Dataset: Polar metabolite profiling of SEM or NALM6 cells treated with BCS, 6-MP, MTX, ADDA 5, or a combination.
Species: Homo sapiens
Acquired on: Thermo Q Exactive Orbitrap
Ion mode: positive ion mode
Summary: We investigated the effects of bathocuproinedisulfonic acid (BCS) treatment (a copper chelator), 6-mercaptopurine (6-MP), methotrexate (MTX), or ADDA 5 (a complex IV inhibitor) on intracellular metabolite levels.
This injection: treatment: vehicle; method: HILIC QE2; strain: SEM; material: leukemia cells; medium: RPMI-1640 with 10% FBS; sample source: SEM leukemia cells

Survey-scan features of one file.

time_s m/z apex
111 88.513 3.8e5
111 366.372 3.3e5
111 702.540 3.2e5
111 85.398 3.2e5
111 811.667 3.2e5
111 88.289 3.0e5
111 84.731 2.9e5
111 82.955 2.7e5
111 886.629 2.6e5
111 369.351 2.6e5
111 86.950 2.4e5
111 636.555 2.2e5
111 92.957 2.2e5
111 92.285 2.1e5
111 79.841 2.1e5
111 761.515 2.1e5
111 826.628 2.0e5
111 728.557 2.0e5
111 83.617 1.8e5
111 688.586 1.5e5
112 81.394 1.2e6
112 86.951 1.1e6
112 720.552 9.1e5
112 692.557 8.4e5
112 84.285 8.0e5
112 384.772 7.4e5
112 87.511 7.3e5
112 804.552 5.3e5
112 310.310 5.0e5
112 793.556 4.7e5
112 824.651 4.4e5
112 742.536 3.9e5
112 87.175 3.7e5
112 716.522 3.7e5
112 87.735 3.6e5
112 828.552 3.5e5
112 81.618 3.1e5
112 728.521 2.9e5
112 456.983 2.8e5
112 313.273 2.7e5
